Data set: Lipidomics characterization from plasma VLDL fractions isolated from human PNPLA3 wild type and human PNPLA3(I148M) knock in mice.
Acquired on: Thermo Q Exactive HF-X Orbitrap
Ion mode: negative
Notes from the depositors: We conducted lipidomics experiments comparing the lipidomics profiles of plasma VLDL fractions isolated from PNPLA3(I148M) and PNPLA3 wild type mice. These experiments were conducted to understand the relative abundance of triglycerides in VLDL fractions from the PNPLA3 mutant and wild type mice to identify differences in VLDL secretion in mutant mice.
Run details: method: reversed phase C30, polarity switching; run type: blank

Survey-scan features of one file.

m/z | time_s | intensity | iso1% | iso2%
708.696 | 1095 | 1.3e5 | - | -
443.373 | 1095 | 1.1e5 | - | -
588.836 | 1095 | 1.1e5 | - | -
281.986 | 1095 | 8.9e4 | - | -
486.952 | 1095 | 8.3e4 | - | -
1966.929 | 1096 | 1.7e5 | - | -
656.824 | 1096 | 1.1e5 | - | -
589.532 | 1096 | 1.1e5 | - | -
397.369 | 1096 | 9.7e4 | - | -
1405.949 | 1097 | 1.5e5 | - | -
1767.953 | 1097 | 1.4e5 | - | -
313.047 | 1097 | 1.4e5 | - | -
243.060 | 1097 | 1.2e5 | - | -
232.932 | 1097 | 1.1e5 | - | -
515.457 | 1098 | 1.9e5 | - | -
231.110 | 1098 | 1.1e5 | - | -
568.501 | 1098 | 9.1e4 | - | -
399.960 | 1098 | 1.2e5 | - | -
264.934 | 1098 | 1.2e5 | - | -
514.894 | 1098 | 1.1e5 | - | -
639.565 | 1098 | 1.0e5 | - | -
238.008 | 1098 | 9.3e4 | - | -
357.116 | 1099 | 1.3e5 | - | -
317.097 | 1099 | 1.1e5 | - | -
301.115 | 1100 | 1.5e5 | - | -
249.120 | 1100 | 1.1e5 | - | -
266.910 | 1100 | 1.1e5 | - | -
550.945 | 1101 | 1.1e5 | - | -
756.947 | 1101 | 1.0e5 | - | -
1065.995 | 1102 | 1.6e5 | - | -
654.826 | 1102 | 1.6e5 | - | -
623.562 | 1102 | 1.4e5 | - | -
249.023 | 1102 | 1.2e5 | - | -
411.385 | 1102 | 1.2e5 | - | -
232.932 | 1102 | 1.2e5 | - | -
735.724 | 1102 | 1.1e5 | - | -
287.070 | 1102 | 1.1e5 | - | -
513.481 | 1102 | 9.5e4 | - | -
248.945 | 1103 | 2.8e5 | - | -
521.495 | 1103 | 1.9e5 | - | -
401.088 | 1103 | 1.7e5 | - | -
581.513 | 1103 | 1.4e5 | - | -
282.943 | 1104 | 1.3e5 | - | -
702.589 | 1104 | 1.3e5 | - | -
239.129 | 1104 | 1.1e5 | - | -
612.538 | 1104 | 1.1e5 | - | -
218.078 | 1104 | 9.6e4 | - | -
239.903 | 1104 | 9.5e4 | - | -
763.606 | 1104 | 1.4e5 | - | -
595.529 | 1104 | 1.2e5 | - | -
295.036 | 1104 | 1.1e5 | - | -
483.470 | 1104 | 1.1e5 | - | -
490.859 | 1104 | 1.0e5 | - | -
300.082 | 1104 | 9.4e4 | - | -
440.420 | 1104 | 9.0e4 | - | -
244.107 | 1104 | 8.8e4 | - | -
534.931 | 1104 | 8.4e4 | - | -
250.160 | 1105 | 1.5e5 | - | -
466.945 | 1105 | 1.2e5 | - | -
314.953 | 1105 | 1.2e5 | - | -
306.919 | 1105 | 9.8e4 | - | -
249.116 | 1105 | 9.3e4 | - | -
230.098 | 1106 | 1.3e5 | - | -
611.536 | 1106 | 1.1e5 | - | -
725.555 | 1106 | 1.0e5 | - | -
514.894 | 1106 | 1.0e5 | - | -
249.009 | 1107 | 2.0e5 | - | -
203.060 | 1107 | 1.0e5 | - | -
236.930 | 1108 | 1.6e5 | - | -
202.918 | 1108 | 1.3e5 | - | -
335.052 | 1108 | 1.2e5 | - | -
372.127 | 1108 | 1.0e5 | - | -
367.908 | 1108 | 8.6e4 | - | -
1001.842 | 1109 | 2.1e5 | 89 | 46
224.851 | 1109 | 2.1e5 | - | -
610.843 | 1109 | 9.4e4 | - | -
454.435 | 1109 | 9.1e4 | - | -
1029.868 | 1110 | 1.8e5 | - | -
301.525 | 1110 | 1.1e5 | - | -
565.521 | 1110 | 1.0e5 | - | -
278.111 | 1111 | 1.1e5 | - | -
653.636 | 1111 | 1.1e5 | - | -
247.795 | 1111 | 1.4e5 | - | -
282.943 | 1111 | 1.1e5 | - | -
508.869 | 1111 | 1.1e5 | - | -
492.857 | 1111 | 9.9e4 | - | -
540.471 | 1111 | 9.0e4 | - | -
397.369 | 1112 | 1.0e5 | - | -
593.553 | 1112 | 8.9e4 | - | -
440.419 | 1112 | 8.8e4 | - | -
1290.153 | 1114 | 1.1e5 | - | -
642.463 | 1114 | 1.0e5 | - | -
522.911 | 1115 | 1.2e5 | - | -
521.915 | 1115 | 1.2e5 | - | -
512.458 | 1115 | 1.2e5 | - | -
384.083 | 1115 | 1.2e5 | - | -
854.963 | 1115 | 1.1e5 | - | -
514.894 | 1115 | 9.2e4 | - | -
677.682 | 1116 | 1.4e5 | - | -
259.936 | 1116 | 1.3e5 | - | -
